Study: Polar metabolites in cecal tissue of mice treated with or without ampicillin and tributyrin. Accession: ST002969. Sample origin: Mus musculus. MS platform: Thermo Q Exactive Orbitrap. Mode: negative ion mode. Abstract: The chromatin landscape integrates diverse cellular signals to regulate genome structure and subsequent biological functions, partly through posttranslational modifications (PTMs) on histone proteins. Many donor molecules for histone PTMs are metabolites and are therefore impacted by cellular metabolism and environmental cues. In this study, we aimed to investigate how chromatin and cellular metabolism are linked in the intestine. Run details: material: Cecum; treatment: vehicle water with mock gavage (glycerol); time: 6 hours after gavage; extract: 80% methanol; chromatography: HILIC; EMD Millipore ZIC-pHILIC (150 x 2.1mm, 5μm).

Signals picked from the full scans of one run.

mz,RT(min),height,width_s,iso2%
73.029,13.88,1.3e5,21,-
97.973,13.88,1.0e5,23,-
207.051,13.88,9.5e4,101,-
98.974,13.88,6.2e4,21,-
213.077,13.88,6.0e4,11,-
172.062,13.88,5.8e4,17,-
233.103,13.88,5.3e4,11,-
112.012,13.88,4.8e4,17,-
466.124,13.89,2.6e5,13,3
445.107,13.89,1.6e5,11,-
521.034,13.89,1.5e5,8,15
771.064,13.89,1.0e5,10,28
646.050,13.89,7.3e4,10,22
537.008,13.89,7.0e4,10,-
447.093,13.89,4.9e4,15,-
134.895,13.91,3.9e5,31,-
121.030,13.91,3.8e5,48,-
210.983,13.91,3.4e5,23,-
294.993,13.91,3.0e5,17,-
195.811,13.91,3.0e5,31,-
115.004,13.91,2.6e5,23,-
231.015,13.91,2.6e5,19,-
162.839,13.91,2.0e5,23,-
82.972,13.91,2.0e5,21,-
105.019,13.91,1.9e5,19,-
132.868,13.91,1.5e5,29,-
154.869,13.91,1.5e5,17,-
196.000,13.91,1.4e5,15,-
78.959,13.91,1.4e5,13,-
136.892,13.91,1.4e5,29,-
249.061,13.91,1.3e5,13,-
214.996,13.91,1.1e5,19,-
201.077,13.91,7.0e4,13,-
164.836,13.91,6.8e4,17,-
136.863,13.91,5.1e4,21,-
128.072,13.91,5.1e4,8,-
274.104,13.91,5.0e4,8,-
305.045,13.94,5.1e5,23,-
152.872,13.94,2.5e5,19,-
290.088,13.94,7.9e4,13,-
144.006,13.94,6.6e4,17,-
293.997,13.94,5.8e4,11,-
73.021,13.97,4.5e5,19,-
197.808,13.97,3.7e5,31,-
199.805,13.97,2.3e5,27,-
321.082,13.97,2.1e5,28,-
346.007,13.97,6.7e4,8,-
187.098,13.97,6.0e4,13,-
223.109,13.97,5.5e4,13,-
127.006,14.01,1.5e5,9,-
433.113,14.01,8.2e4,11,-
92.007,14.04,6.9e4,11,-
124.052,14.07,3.9e5,17,-
123.828,14.07,1.2e5,11,-
254.034,14.07,1.0e5,34,-
106.981,14.07,1.0e5,11,-
63.962,14.07,8.7e4,13,-
124.186,14.07,6.9e4,19,-
874.096,14.07,4.2e5,28,-
111.947,14.10,1.4e5,13,-
81.953,14.10,1.3e5,17,-
250.020,14.10,8.2e4,15,-
572.080,14.11,5.0e5,13,5
543.041,14.11,2.6e5,11,17
668.056,14.11,1.5e5,11,23
793.071,14.11,1.2e5,11,32
123.962,14.13,3.9e5,15,-
109.041,14.13,2.5e5,87,-
413.134,14.13,1.3e5,11,-
125.035,14.13,1.2e5,21,-
124.097,14.13,7.5e4,21,-
174.077,14.13,6.1e4,15,-
80.965,14.13,6.1e4,15,-
288.120,14.16,5.6e5,15,-
146.059,14.16,1.3e5,15,-
197.055,14.16,9.0e4,15,-
320.065,14.16,8.2e4,13,-
348.087,14.16,6.4e4,9,-
270.076,14.16,6.2e4,8,-
206.082,14.16,5.6e4,23,-
127.015,14.19,1.0e5,130,-
332.044,14.19,7.4e4,17,-
256.086,14.19,7.3e4,70,-
399.095,14.19,6.1e4,11,-
172.098,14.19,6.0e4,47,-
221.047,14.23,8.7e4,15,-
142.051,14.23,8.3e4,32,-
90.010,14.23,5.7e4,6,-
299.024,14.26,1.4e5,19,-
116.072,14.26,5.5e4,47,-
105.019,14.29,7.5e4,6,-
135.971,14.29,5.9e4,47,-
130.087,14.29,5.6e4,51,-
316.034,14.32,1.8e5,19,-
59.014,14.32,1.4e5,6,-
123.902,14.32,1.2e5,38,-
301.072,14.32,6.0e4,12,-
771.064,14.33,1.0e5,11,29
450.129,14.33,7.4e4,13,-
646.050,14.33,6.4e4,11,23
